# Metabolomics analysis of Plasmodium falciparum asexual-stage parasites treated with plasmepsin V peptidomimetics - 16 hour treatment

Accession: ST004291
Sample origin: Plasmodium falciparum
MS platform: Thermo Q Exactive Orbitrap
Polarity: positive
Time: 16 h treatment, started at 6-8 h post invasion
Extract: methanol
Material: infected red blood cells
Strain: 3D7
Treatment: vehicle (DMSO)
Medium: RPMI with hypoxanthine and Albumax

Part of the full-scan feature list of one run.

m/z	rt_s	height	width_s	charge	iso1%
235.117	875	9.4e4	27	-	-
112.087	875	3.9e4	13	-	-
268.051	876	2.9e5	15	-	-
279.047	876	1.5e5	10	-	-
399.839	876	1.0e5	13	-	-
316.150	876	8.8e4	8	-	-
194.084	876	6.1e4	17	-	-
146.092	877	2.6e5	15	-	-
101.071	877	2.1e5	4	-	-
446.936	877	1.4e5	9	-	-
149.058	877	1.3e5	11	-	-
263.926	877	1.2e5	11	-	-
684.802	877	1.1e5	7	-	-
215.087	877	9.6e4	10	-	-
384.114	877	9.3e4	9	-	-
188.014	877	8.1e4	11	-	-
85.028	877	7.8e4	21	-	-
160.180	877	7.4e4	10	-	-
250.188	877	6.7e4	4	-	-
319.892	877	6.6e4	5	-	-
584.847	877	6.6e4	6	-	-
599.400	877	3.9e4	10	-	-
123.055	877	3.7e4	10	-	-
102.055	878	4.3e5	14	-	-
408.980	878	1.1e5	8	-	-
484.892	878	1.1e5	8	-	-
88.075	878	4.1e4	16	-	-
274.103	879	2.8e5	13	-	-
317.894	879	2.7e5	11	-	-
323.144	879	1.2e5	10	-	-
256.982	879	1.0e5	16	-	-
276.155	879	5.1e4	10	-	-
146.165	879	3.8e4	16	-	-
461.840	880	1.1e5	10	-	-
663.750	880	9.1e4	8	-	-
761.705	880	6.8e4	9	-	-
661.751	881	1.5e5	9	-	-
361.883	881	1.1e5	5	-	-
335.063	882	3.1e5	13	-	-
192.138	882	1.5e5	25	-	-
100.112	882	1.2e5	14	-	-
171.076	882	9.2e4	18	-	-
213.178	882	5.1e4	7	-	-
130.068	883	2.3e5	6	-	-
252.143	883	1.5e5	7	-	-
697.537	883	1.4e5	12	-	-
561.796	883	6.2e4	13	-	-
168.005	884	1.4e5	12	-	-
163.060	884	1.4e5	7	-	-
85.048	885	2.1e5	6	-	-
198.107	885	6.4e4	12	-	-
493.298	885	1.3e5	7	-	-
456.352	885	7.1e4	6	-	-
276.195	885	4.0e4	8	-	-
233.035	886	2.6e5	14	-	-
349.264	886	2.5e5	19	-	-
130.088	886	2.0e5	12	-	-
195.121	886	1.3e5	10	-	-
340.301	886	1.2e5	20	-	-
184.065	886	7.1e4	6	-	-
151.096	886	5.5e4	22	-	-
358.163	887	2.0e5	8	-	-
250.118	887	1.5e5	7	-	-
722.767	887	7.0e4	10	-	-
327.007	887	4.2e4	8	-	-
260.943	888	4.5e5	14	-	-
224.986	888	2.2e5	11	-	-
227.677	888	2.0e5	7	-	-
293.145	888	1.6e5	9	-	-
322.944	888	1.6e5	10	-	-
130.012	888	1.6e5	13	-	-
262.942	888	1.4e5	8	-	-
146.644	888	7.1e4	13	-	-
85.052	888	6.3e4	11	-	-
131.047	889	2.1e5	13	-	-
147.510	889	1.4e5	4	-	-
160.901	889	1.3e5	81	-	-
186.028	889	6.1e4	14	-	-
302.565	890	1.3e5	13	-	-
195.079	890	1.3e5	19	-	-
407.013	890	1.3e5	7	-	-
212.084	890	7.2e4	15	-	-
147.598	890	6.7e4	5	-	-
342.264	890	5.0e4	10	-	-
413.287	891	2.1e5	8	2	64
422.900	891	1.3e5	13	-	-
306.129	891	1.3e5	7	-	-
130.035	892	3.4e5	11	-	-
130.068	892	2.5e5	7	-	-
130.063	892	2.3e5	8	-	-
130.009	892	2.1e5	9	-	-
360.899	892	1.3e5	15	-	-
251.164	892	4.5e4	8	-	-
223.991	893	1.1e5	11	-	-
331.755	894	1.6e5	4	-	-
100.112	896	1.1e5	8	-	-
527.070	896	5.0e4	13	-	-
679.570	896	4.8e4	13	-	-
749.687	896	3.9e4	10	-	-
489.114	897	2.7e5	14	1	23
131.047	897	1.0e5	4	-	-
157.074	897	7.3e4	23	-	-
244.201	897	4.1e4	11	-	-
245.061	898	4.3e5	8	-	-
118.086	898	2.2e5	47	-	-
340.226	898	9.0e4	3	-	-
112.050	898	8.7e4	9	-	-
285.240	898	8.5e4	8	-	-
378.070	898	8.1e4	3	-	-
218.110	898	7.0e4	3	-	-
351.250	898	4.5e4	8	-	-
173.021	899	2.7e5	13	-	-
209.956	899	2.6e5	12	-	-
349.766	899	1.0e5	7	-	-
157.169	899	6.4e4	5	-	-
431.072	900	1.9e5	12	-	-
286.888	900	1.1e5	7	-	-
302.134	900	1.1e5	11	-	-
303.879	900	7.7e4	13	-	-
300.204	900	6.7e4	11	-	-
340.328	900	5.9e4	18	-	-
469.029	900	5.3e4	9	-	-
247.912	900	1.4e5	14	-	-
248.932	900	1.2e5	12	-	-
86.060	901	2.3e5	9	-	-
210.977	901	9.1e4	10	-	-
285.155	901	7.3e4	9	-	-
315.158	901	6.4e4	9	-	-
309.912	901	5.4e4	7	-	-
927.546	901	4.6e4	4	-	-
245.169	902	1.1e5	25	-	-
232.598	902	6.1e4	6	-	-
247.166	902	5.9e4	6	-	-
245.186	902	5.3e4	8	-	-
142.026	903	1.2e5	9	-	-
147.101	903	1.1e5	12	-	-
375.198	903	1.0e5	9	-	-
172.000	903	6.6e4	10	-	-
596.675	903	5.1e4	11	-	-
336.047	904	2.7e5	14	-	-
360.738	904	6.4e4	8	-	-
658.676	904	6.0e4	6	-	-
203.114	905	8.7e4	17	-	-
357.282	905	7.5e4	21	-	-
374.003	905	5.1e4	11	-	-
1008.520	905	5.0e4	10	-	-
104.081	905	4.6e4	5	-	-
340.190	906	6.0e4	8	-	-
188.103	907	5.5e4	9	-	-
308.928	907	4.8e4	13	-	-
151.032	907	4.4e4	8	-	-
682.516	907	4.3e4	3	-	-
144.982	908	1.6e5	314	-	-
175.119	908	5.7e4	5	-	-
340.718	908	3.9e4	9	-	-
173.015	909	1.8e5	14	-	-
876.567	909	1.4e5	53	-	-
122.586	909	9.0e4	16	-	-
210.970	909	6.9e4	9	-	-
212.074	909	5.6e4	12	-	-
516.697	909	5.0e4	23	-	-
205.082	909	5.0e4	12	-	-
132.065	909	4.9e4	7	-	-
112.087	909	4.3e4	17	-	-
88.075	909	4.3e4	5	-	-
435.330	909	3.7e4	7	-	-
116.034	910	8.5e4	13	-	-
939.565	910	6.3e4	11	-	-
288.155	910	5.2e4	12	-	-
212.043	910	5.1e4	6	-	-
928.543	910	4.8e4	7	-	-
230.247	910	4.0e4	7	-	-
208.972	911	4.5e5	15	-	-
96.928	911	2.6e5	35	-	-
408.884	911	7.9e4	5	-	-
421.173	911	7.3e4	11	-	-
318.176	911	6.4e4	7	-	-
258.118	911	5.9e4	10	-	-
97.991	911	5.7e4	9	-	-
709.651	911	5.7e4	10	-	-
128.070	911	4.4e4	11	-	-
907.568	911	4.0e4	5	-	-
683.998	911	3.9e4	13	-	-
246.928	912	1.6e5	15	-	-
87.055	912	1.1e5	15	-	-
608.088	912	8.9e4	12	-	-
346.884	912	8.5e4	11	-	-
858.586	912	7.3e4	28	-	-
739.657	912	7.2e4	9	-	-
857.588	912	5.0e4	21	-	-
279.047	913	2.0e5	24	-	-
172.020	913	1.2e5	13	-	-
239.139	913	5.7e4	6	-	-
1009.521	913	5.6e4	9	-	-
243.107	913	5.0e4	11	-	-
250.188	913	4.9e4	8	-	-
889.584	913	4.3e4	11	-	-
1058.498	913	4.1e4	10	-	-
298.813	913	4.1e4	25	-	-
341.193	914	8.6e4	17	-	-
